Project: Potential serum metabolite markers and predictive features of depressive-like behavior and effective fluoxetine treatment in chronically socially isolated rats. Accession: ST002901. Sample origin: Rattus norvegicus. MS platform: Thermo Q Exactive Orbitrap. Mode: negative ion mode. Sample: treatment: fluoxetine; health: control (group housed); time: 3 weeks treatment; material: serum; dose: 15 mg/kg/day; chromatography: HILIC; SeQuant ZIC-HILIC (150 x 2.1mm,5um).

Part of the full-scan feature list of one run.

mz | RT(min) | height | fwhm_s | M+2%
542.494 | 9.96 | 1.1e5 | 19 | -
697.331 | 9.96 | 1.0e5 | 13 | -
552.660 | 9.96 | 1.0e5 | 10 | -
514.994 | 9.96 | 9.6e4 | 16 | -
567.997 | 9.96 | 8.6e4 | 13 | -
295.007 | 9.96 | 7.3e4 | 13 | -
173.998 | 9.96 | 7.0e4 | 13 | -
132.901 | 10.01 | 5.6e5 | 9 | -
515.992 | 10.01 | 5.2e5 | 22 | 59
108.921 | 10.01 | 4.7e5 | 22 | -
299.985 | 10.01 | 4.7e5 | 22 | -
165.837 | 10.01 | 4.7e5 | 13 | -
199.971 | 10.01 | 4.6e5 | 19 | -
197.023 | 10.01 | 4.2e5 | 32 | -
203.800 | 10.01 | 3.8e5 | 16 | -
353.987 | 10.01 | 3.6e5 | 19 | -
170.834 | 10.01 | 3.5e5 | 19 | -
305.977 | 10.01 | 3.4e5 | 22 | -
358.980 | 10.01 | 3.4e5 | 19 | -
127.945 | 10.01 | 3.0e5 | 22 | -
252.974 | 10.01 | 2.8e5 | 22 | -
488.492 | 10.01 | 2.8e5 | 16 | -
125.002 | 10.01 | 2.3e5 | 16 | -
838.008 | 10.01 | 2.2e5 | 16 | -
127.871 | 10.01 | 2.1e5 | 22 | -
349.002 | 10.01 | 2.0e5 | 16 | -
146.968 | 10.01 | 2.0e5 | 13 | -
199.020 | 10.01 | 1.9e5 | 26 | -
84.952 | 10.01 | 1.9e5 | 19 | -
436.488 | 10.01 | 1.6e5 | 19 | -
554.019 | 10.01 | 1.5e5 | 9 | -
607.022 | 10.01 | 1.4e5 | 13 | -
438.484 | 10.01 | 1.3e5 | 16 | -
785.005 | 10.01 | 1.3e5 | 16 | -
178.052 | 10.01 | 1.2e5 | 32 | -
840.003 | 10.01 | 1.2e5 | 19 | -
696.665 | 10.01 | 1.2e5 | 19 | -
692.668 | 10.01 | 1.2e5 | 19 | -
178.950 | 10.01 | 9.9e4 | 19 | -
275.481 | 10.01 | 9.1e4 | 16 | -
116.037 | 10.01 | 7.7e4 | 52 | -
102.057 | 10.06 | 5.7e5 | 13 | -
213.018 | 10.06 | 3.9e5 | 16 | -
190.095 | 10.06 | 2.7e5 | 13 | -
130.931 | 10.06 | 1.4e5 | 32 | -
360.130 | 10.11 | 5.5e5 | 13 | -
117.021 | 10.11 | 4.5e5 | 29 | -
293.114 | 10.11 | 4.3e5 | 13 | -
122.026 | 10.11 | 2.8e5 | 13 | -
158.083 | 10.11 | 1.3e5 | 39 | -
159.067 | 10.11 | 9.1e4 | 16 | -
84.991 | 10.11 | 6.7e4 | 29 | -
125.026 | 10.17 | 5.3e5 | 10 | -
91.029 | 10.17 | 4.3e5 | 26 | -
129.057 | 10.17 | 3.5e5 | 71 | -
83.014 | 10.17 | 3.3e5 | 10 | -
72.993 | 10.17 | 2.6e5 | 29 | -
73.030 | 10.17 | 2.6e5 | 22 | -
115.041 | 10.17 | 2.6e5 | 32 | -
214.951 | 10.17 | 2.5e5 | 25 | -
129.021 | 10.17 | 2.3e5 | 26 | -
367.105 | 10.17 | 2.1e5 | 19 | -
107.036 | 10.17 | 1.8e5 | 10 | -
89.003 | 10.17 | 1.4e5 | 19 | -
145.052 | 10.17 | 1.3e5 | 29 | -
198.024 | 10.17 | 1.2e5 | 45 | -
89.047 | 10.17 | 9.2e4 | 114 | -
188.094 | 10.17 | 6.3e4 | 35 | -
139.005 | 10.17 | 5.1e4 | 32 | -
342.083 | 10.22 | 4.8e5 | 13 | -
99.010 | 10.22 | 2.7e5 | 32 | -
126.882 | 10.22 | 1.9e5 | 22 | -
128.879 | 10.22 | 1.3e5 | 29 | -
259.986 | 10.27 | 4.2e5 | 13 | -
339.897 | 10.27 | 3.3e5 | 26 | -
136.864 | 10.27 | 3.2e5 | 16 | -
249.957 | 10.27 | 3.2e5 | 13 | -
341.895 | 10.27 | 3.2e5 | 19 | -
303.921 | 10.27 | 3.0e5 | 16 | -
187.943 | 10.27 | 2.4e5 | 22 | -
115.005 | 10.27 | 2.3e5 | 23 | -
190.929 | 10.27 | 2.2e5 | 20 | -
232.931 | 10.27 | 1.7e5 | 10 | -
221.903 | 10.27 | 1.5e5 | 10 | -
117.057 | 10.27 | 1.4e5 | 110 | -
170.872 | 10.27 | 1.2e5 | 32 | -
229.937 | 10.27 | 6.8e4 | 13 | -
340.960 | 10.27 | 5.7e4 | 13 | -
144.031 | 10.27 | 5.4e4 | 13 | -
144.068 | 10.27 | 4.9e4 | 33 | -
156.068 | 10.27 | 4.6e4 | 16 | -
159.870 | 10.27 | 4.6e4 | 13 | -
173.083 | 10.27 | 3.2e4 | 16 | -
149.996 | 10.33 | 5.7e5 | 29 | -
89.022 | 10.33 | 3.8e5 | 13 | -
315.093 | 10.33 | 2.3e5 | 13 | -
116.908 | 10.33 | 2.1e5 | 29 | -
131.047 | 10.33 | 8.5e4 | 16 | -
146.083 | 10.33 | 7.1e4 | 16 | -
104.955 | 10.33 | 6.4e4 | 20 | -
89.015 | 10.33 | 6.0e4 | 10 | -
342.957 | 10.33 | 4.7e4 | 13 | -
156.848 | 10.33 | 4.5e4 | 13 | -
172.026 | 10.33 | 4.3e4 | 10 | -
154.851 | 10.33 | 4.3e4 | 13 | -
568.362 | 10.33 | 4.1e4 | 13 | -
138.021 | 10.33 | 3.7e4 | 20 | -
126.021 | 10.33 | 3.4e4 | 30 | -
157.038 | 10.33 | 2.8e4 | 16 | -
183.005 | 10.33 | 2.3e4 | 16 | -
111.021 | 10.33 | 2.3e4 | 49 | -
80.917 | 10.33 | 2.0e4 | 16 | -
166.016 | 10.33 | 2.0e4 | 13 | -
257.819 | 10.38 | 5.5e5 | 10 | -
103.041 | 10.38 | 4.9e5 | 26 | -
86.000 | 10.38 | 2.2e5 | 26 | -
130.052 | 10.38 | 1.4e5 | 13 | -
108.903 | 10.38 | 1.3e5 | 39 | -
89.048 | 10.38 | 1.0e5 | 23 | -
116.073 | 10.38 | 9.7e4 | 26 | -
110.900 | 10.38 | 9.4e4 | 29 | -
140.987 | 10.38 | 9.2e4 | 16 | -
83.025 | 10.38 | 7.6e4 | 20 | -
293.176 | 10.38 | 5.5e4 | 20 | -
114.021 | 10.38 | 4.0e4 | 52 | -
163.909 | 10.38 | 3.4e4 | 13 | -
164.880 | 10.38 | 3.0e4 | 13 | -
380.257 | 10.38 | 2.9e4 | 13 | -
82.946 | 10.38 | 2.6e4 | 33 | -
89.007 | 10.38 | 1.4e4 | 13 | -
174.908 | 10.44 | 2.8e5 | 13 | -
176.906 | 10.44 | 1.0e5 | 10 | -
73.971 | 10.44 | 9.7e4 | 97 | -
278.124 | 10.44 | 5.5e4 | 17 | -
192.929 | 10.44 | 3.8e4 | 52 | -
132.068 | 10.49 | 2.8e5 | 13 | -
243.968 | 10.49 | 2.3e5 | 10 | -
100.935 | 10.49 | 1.7e5 | 13 | -
144.924 | 10.49 | 1.2e5 | 10 | -
115.922 | 10.49 | 1.0e5 | 13 | -
99.927 | 10.49 | 8.2e4 | 13 | -
235.926 | 10.49 | 7.3e4 | 13 | -
140.036 | 10.49 | 3.0e4 | 16 | -
144.047 | 10.49 | 2.7e4 | 56 | -
309.023 | 10.55 | 6.1e4 | 23 | -
89.033 | 10.55 | 6.0e4 | 30 | -
392.984 | 10.55 | 3.3e4 | 23 | -
224.078 | 10.55 | 3.1e4 | 43 | -
120.929 | 10.60 | 3.3e5 | 20 | -
286.853 | 10.60 | 3.2e5 | 17 | -
218.992 | 10.60 | 1.4e5 | 26 | -
280.908 | 10.60 | 1.3e5 | 20 | -
142.976 | 10.60 | 1.0e5 | 17 | -
202.893 | 10.60 | 9.6e4 | 20 | -
616.754 | 10.60 | 6.7e4 | 20 | -
196.948 | 10.60 | 5.7e4 | 26 | -
542.734 | 10.60 | 4.8e4 | 13 | -
386.914 | 10.60 | 4.4e4 | 20 | -
162.958 | 10.60 | 3.1e4 | 33 | -
450.829 | 10.60 | 3.0e4 | 13 | -
122.927 | 10.60 | 2.8e4 | 17 | -
366.867 | 10.60 | 2.8e4 | 23 | -
233.155 | 10.60 | 1.6e4 | 33 | -
720.687 | 10.66 | 5.2e5 | 13 | -
468.801 | 10.66 | 4.5e5 | 13 | -
884.612 | 10.66 | 4.4e5 | 13 | 81
758.670 | 10.66 | 4.4e5 | 13 | -
804.648 | 10.66 | 4.1e5 | 13 | -
384.839 | 10.66 | 3.5e5 | 13 | -
370.815 | 10.66 | 3.2e5 | 17 | -
454.776 | 10.66 | 2.4e5 | 20 | -
538.737 | 10.66 | 2.4e5 | 17 | -
844.631 | 10.66 | 2.2e5 | 13 | -
300.878 | 10.66 | 2.1e5 | 13 | -
372.812 | 10.66 | 1.9e5 | 17 | -
340.908 | 10.66 | 1.8e5 | 17 | -
540.735 | 10.66 | 1.8e5 | 17 | -
675.709 | 10.66 | 1.7e5 | 13 | -
456.774 | 10.66 | 1.7e5 | 17 | -
70.305 | 10.66 | 1.6e5 | 13 | -
288.851 | 10.66 | 1.6e5 | 17 | -
622.700 | 10.66 | 1.5e5 | 17 | -
424.870 | 10.66 | 1.5e5 | 17 | -
508.831 | 10.66 | 1.4e5 | 13 | -
624.697 | 10.66 | 1.4e5 | 13 | -
532.792 | 10.66 | 1.1e5 | 20 | -
592.793 | 10.66 | 1.1e5 | 13 | -
256.947 | 10.66 | 9.4e4 | 20 | -
708.658 | 10.66 | 9.2e4 | 17 | -
706.660 | 10.66 | 9.1e4 | 13 | -
132.963 | 10.66 | 8.5e4 | 13 | -
478.820 | 10.66 | 8.0e4 | 13 | -
790.622 | 10.66 | 7.6e4 | 13 | -
792.620 | 10.66 | 7.2e4 | 17 | -
310.898 | 10.66 | 6.3e4 | 13 | -
470.875 | 10.66 | 6.3e4 | 20 | -
170.971 | 10.66 | 6.1e4 | 17 | -
74.222 | 10.66 | 5.2e4 | 13 | -
700.715 | 10.66 | 5.2e4 | 13 | -
618.752 | 10.66 | 5.0e4 | 17 | -
